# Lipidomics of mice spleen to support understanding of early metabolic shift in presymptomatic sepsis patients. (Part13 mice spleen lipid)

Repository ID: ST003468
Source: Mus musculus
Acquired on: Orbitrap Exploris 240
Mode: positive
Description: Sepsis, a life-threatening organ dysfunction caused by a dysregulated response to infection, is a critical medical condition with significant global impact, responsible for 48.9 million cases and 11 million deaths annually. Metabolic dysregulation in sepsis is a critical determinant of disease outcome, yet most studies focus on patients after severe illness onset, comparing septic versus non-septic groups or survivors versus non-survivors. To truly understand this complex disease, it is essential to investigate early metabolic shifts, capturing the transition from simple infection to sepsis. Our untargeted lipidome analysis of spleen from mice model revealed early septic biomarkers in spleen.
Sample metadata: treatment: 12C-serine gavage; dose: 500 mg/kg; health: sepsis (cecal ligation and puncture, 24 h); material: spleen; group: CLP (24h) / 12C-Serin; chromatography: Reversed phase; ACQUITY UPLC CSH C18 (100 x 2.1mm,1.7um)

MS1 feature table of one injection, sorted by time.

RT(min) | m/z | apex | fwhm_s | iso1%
7.21 | 671.175 | 1.2e6 | 7 | -
7.21 | 749.216 | 1.1e6 | 3 | 62
7.21 | 892.260 | 9.8e5 | 9 | 68
7.21 | 684.204 | 9.7e5 | 7 | -
7.21 | 268.978 | 9.0e5 | 7 | -
7.21 | 519.139 | 7.1e5 | 10 | -
7.21 | 729.235 | 6.6e5 | 6 | -
7.22 | 864.232 | 1.3e6 | 8 | 71
7.22 | 968.262 | 1.1e6 | 8 | 97
7.22 | 819.277 | 8.9e5 | 23 | -
7.24 | 940.231 | 8.8e5 | 4 | 90
7.24 | 738.509 | 7.9e5 | 6 | 56
7.24 | 954.242 | 6.4e5 | 3 | -
7.25 | 754.535 | 3.4e6 | 18 | -
7.25 | 912.207 | 2.0e6 | 7 | 72
7.25 | 454.462 | 6.2e5 | 5 | -
7.26 | 909.545 | 2.1e6 | 8 | 50
7.26 | 910.219 | 1.7e6 | 7 | 88
7.27 | 892.302 | 5.9e5 | 17 | -
7.27 | 932.621 | 5.2e5 | 5 | -
7.27 | 300.145 | 5.1e5 | 33 | -
7.28 | 887.564 | 6.1e6 | 7 | 54
7.28 | 627.535 | 3.2e6 | 7 | 49
7.28 | 1002.270 | 1.6e6 | 9 | 70
7.28 | 925.516 | 1.2e6 | 7 | 55
7.28 | 732.467 | 5.8e5 | 5 | -
7.28 | 894.296 | 4.7e5 | 3 | -
7.29 | 770.511 | 1.0e6 | 18 | -
7.32 | 742.577 | 8.4e5 | 7 | 56
7.32 | 841.624 | 6.7e5 | 9 | -
7.32 | 840.626 | 4.6e5 | 12 | -
7.33 | 858.599 | 3.7e6 | 7 | 49
7.33 | 1001.267 | 1.5e6 | 9 | -
7.33 | 410.761 | 1.3e6 | 6 | 44
7.33 | 1074.292 | 9.3e5 | 6 | 91
7.33 | 793.557 | 8.7e5 | 7 | 115
7.33 | 1004.265 | 6.7e5 | 7 | -
7.33 | 729.589 | 5.3e5 | 9 | -
7.33 | 629.542 | 4.7e5 | 7 | -
7.34 | 820.525 | 6.9e6 | 9 | 52
7.34 | 762.531 | 1.7e6 | 9 | 56
7.34 | 805.049 | 1.0e6 | 7 | -
7.34 | 1184.333 | 7.2e5 | 3 | 107
7.34 | 855.661 | 6.8e5 | 9 | 59
7.34 | 792.519 | 5.0e5 | 3 | -
7.34 | 934.513 | 4.8e5 | 10 | -
7.35 | 862.288 | 3.3e6 | 7 | 72
7.35 | 866.526 | 1.3e6 | 10 | 57
7.35 | 801.545 | 1.1e6 | 7 | 123
7.35 | 1218.322 | 5.3e5 | 6 | 181
7.35 | 837.610 | 4.7e5 | 7 | -
7.35 | 802.474 | 4.5e5 | 4 | -
7.36 | 786.504 | 1.5e6 | 8 | 54
7.36 | 930.609 | 1.3e6 | 6 | 56
7.36 | 872.539 | 9.3e5 | 8 | 69
7.36 | 889.526 | 5.9e5 | 8 | -
7.37 | 743.172 | 4.9e5 | 9 | -
7.38 | 768.591 | 2.0e6 | 8 | 46
7.39 | 938.534 | 5.5e5 | 7 | -
7.40 | 781.552 | 6.3e5 | 10 | -
7.42 | 748.527 | 3.9e6 | 8 | 51
7.42 | 986.216 | 9.3e5 | 8 | -
7.44 | 722.513 | 1.4e6 | 10 | 50
7.45 | 224.128 | 1.1e6 | 84 | -
7.46 | 680.480 | 7.7e5 | 7 | 37
7.46 | 586.439 | 7.5e5 | 7 | -
7.46 | 540.535 | 6.3e5 | 7 | -
7.46 | 750.536 | 4.5e5 | 10 | -
7.48 | 659.528 | 1.2e6 | 5 | 38
7.48 | 1064.219 | 5.5e5 | 19 | -
7.50 | 788.233 | 1.5e6 | 8 | -
7.50 | 754.574 | 6.6e5 | 11 | -
7.50 | 791.232 | 5.4e5 | 6 | -
7.52 | 859.184 | 6.7e6 | 8 | 57
7.52 | 819.264 | 3.4e6 | 7 | 54
7.52 | 821.185 | 2.8e6 | 8 | 45
7.52 | 766.562 | 1.8e6 | 8 | 41
7.52 | 893.256 | 1.3e6 | 8 | -
7.52 | 834.220 | 1.3e6 | 7 | -
7.52 | 812.596 | 8.0e5 | 10 | -
7.52 | 728.144 | 4.4e5 | 5 | -
7.53 | 879.244 | 2.6e6 | 8 | -
7.53 | 864.230 | 2.5e6 | 7 | -
7.53 | 866.238 | 2.0e6 | 8 | 63
7.53 | 789.233 | 1.3e6 | 8 | 75
7.53 | 892.258 | 1.2e6 | 6 | -
7.53 | 690.215 | 1.1e6 | 10 | 31
7.53 | 972.168 | 6.5e5 | 7 | 76
7.54 | 802.162 | 1.2e6 | 7 | 82
7.54 | 880.591 | 1.0e6 | 8 | -
7.54 | 518.493 | 9.6e5 | 7 | 37
7.54 | 854.123 | 6.1e5 | 6 | -
7.54 | 714.250 | 5.6e5 | 8 | -
7.54 | 727.143 | 5.2e5 | 6 | -
7.56 | 912.199 | 1.9e6 | 8 | 77
7.56 | 831.571 | 1.6e6 | 15 | -
7.56 | 536.504 | 1.4e6 | 7 | 50
7.56 | 818.606 | 1.2e6 | 8 | 61
7.56 | 835.218 | 1.1e6 | 7 | -
7.56 | 841.152 | 6.9e5 | 6 | 83
7.56 | 577.519 | 6.8e5 | 12 | 45
7.57 | 857.129 | 6.8e5 | 8 | -
7.57 | 774.544 | 6.1e5 | 8 | -
7.57 | 847.543 | 6.0e5 | 7 | -
7.57 | 1063.223 | 6.0e5 | 25 | -
7.57 | 729.122 | 5.9e5 | 8 | -
7.58 | 878.243 | 3.2e6 | 7 | -
7.58 | 865.231 | 2.3e6 | 7 | -
7.58 | 834.527 | 7.6e5 | 8 | 54
7.58 | 858.131 | 6.1e5 | 9 | -
7.58 | 738.529 | 5.2e5 | 8 | -
7.58 | 816.557 | 4.7e5 | 6 | -
7.59 | 682.563 | 9.8e5 | 6 | 43
7.59 | 1060.237 | 8.2e5 | 8 | 97
7.59 | 816.622 | 7.2e5 | 12 | -
7.59 | 892.539 | 6.2e5 | 12 | -
7.60 | 700.573 | 5.3e6 | 7 | 49
7.60 | 830.567 | 3.1e6 | 16 | -
7.60 | 722.554 | 2.3e6 | 7 | 57
7.60 | 846.539 | 1.0e6 | 8 | -
7.61 | 720.552 | 1.2e6 | 9 | 43
7.62 | 878.521 | 4.6e5 | 7 | -
7.63 | 790.576 | 4.4e6 | 8 | 60
7.63 | 203.086 | 1.7e6 | 13 | -
7.63 | 747.189 | 1.6e6 | 8 | 38
7.63 | 986.220 | 1.3e6 | 10 | 99
7.63 | 725.165 | 1.1e6 | 8 | -
7.63 | 848.541 | 1.1e6 | 8 | 41
7.63 | 831.656 | 1.1e6 | 8 | 52
7.63 | 1156.828 | 8.6e5 | 7 | -
7.63 | 910.219 | 8.3e5 | 20 | -
7.63 | 910.510 | 7.0e5 | 9 | -
7.63 | 770.062 | 6.6e5 | 8 | -
7.63 | 990.214 | 5.4e5 | 7 | -
7.64 | 796.525 | 5.3e6 | 7 | 42
7.64 | 842.522 | 1.6e6 | 9 | 57
7.64 | 398.762 | 1.0e6 | 7 | 49
7.64 | 811.540 | 6.9e5 | 5 | -
7.64 | 783.230 | 6.0e5 | 6 | -
7.64 | 1149.343 | 5.6e5 | 5 | -
7.65 | 862.287 | 1.9e6 | 8 | -
7.65 | 777.325 | 7.5e5 | 8 | -
7.65 | 1182.829 | 6.6e5 | 5 | 94
7.66 | 758.223 | 1.5e6 | 8 | -
7.66 | 777.540 | 1.1e6 | 5 | 76
7.66 | 579.105 | 8.6e5 | 9 | 48
7.66 | 817.622 | 4.8e5 | 12 | -
7.67 | 838.559 | 4.3e6 | 8 | 59
7.67 | 802.246 | 3.2e6 | 7 | 72
7.67 | 687.183 | 1.4e6 | 6 | 54
7.67 | 759.223 | 1.3e6 | 7 | -
7.67 | 711.205 | 1.3e6 | 7 | -
7.67 | 864.285 | 1.3e6 | 8 | 67
7.67 | 712.204 | 1.1e6 | 8 | -
7.67 | 727.164 | 8.4e5 | 7 | 60
7.67 | 917.545 | 7.3e5 | 8 | -
7.67 | 769.558 | 6.2e5 | 8 | -
7.67 | 942.528 | 4.7e5 | 5 | -
7.69 | 781.187 | 6.9e6 | 8 | 65
7.69 | 832.296 | 1.9e6 | 8 | 70
7.69 | 790.249 | 1.5e6 | 7 | -
7.69 | 686.183 | 1.5e6 | 8 | -
7.69 | 791.249 | 1.5e6 | 5 | 65
7.69 | 726.163 | 1.0e6 | 7 | -
7.69 | 668.176 | 9.0e5 | 8 | -
7.69 | 713.200 | 8.9e5 | 7 | -
7.69 | 563.075 | 4.7e5 | 7 | -
7.70 | 863.286 | 1.3e6 | 10 | -
7.72 | 985.236 | 5.2e5 | 14 | -
7.73 | 667.177 | 1.2e6 | 9 | -
7.74 | 690.507 | 1.5e6 | 9 | 48
7.76 | 1000.270 | 9.9e5 | 9 | 90
7.76 | 984.237 | 6.0e5 | 10 | -
7.77 | 906.313 | 5.2e5 | 11 | 77
7.79 | 1074.286 | 6.5e5 | 9 | 97
7.79 | 879.285 | 5.7e5 | 6 | -
7.81 | 688.217 | 2.3e6 | 12 | -
7.83 | 701.172 | 8.7e5 | 7 | 61
7.83 | 722.163 | 8.1e5 | 6 | -
7.83 | 716.250 | 5.2e5 | 9 | -
7.84 | 742.283 | 1.9e6 | 8 | 69
7.84 | 689.217 | 1.0e6 | 12 | 51
7.84 | 714.251 | 8.7e5 | 9 | -
7.84 | 723.163 | 6.2e5 | 6 | 57
7.84 | 727.245 | 5.8e5 | 5 | -
7.84 | 955.757 | 4.5e5 | 6 | 57
7.85 | 880.261 | 5.0e6 | 8 | 85
7.85 | 593.158 | 2.9e6 | 8 | 47
7.85 | 715.251 | 6.8e5 | 7 | -
7.85 | 796.583 | 5.0e5 | 8 | -
7.86 | 788.544 | 5.6e6 | 9 | 45
7.86 | 908.293 | 3.8e6 | 8 | 86
7.86 | 894.277 | 2.7e6 | 8 | 77
7.86 | 968.258 | 1.6e6 | 8 | 71
7.86 | 915.195 | 1.4e6 | 8 | 56
7.86 | 940.228 | 1.3e6 | 8 | 89
7.86 | 721.163 | 1.1e6 | 7 | -
7.86 | 858.185 | 1.1e6 | 7 | -
7.86 | 717.590 | 1.0e6 | 9 | 46
7.86 | 875.159 | 1.0e6 | 8 | 72
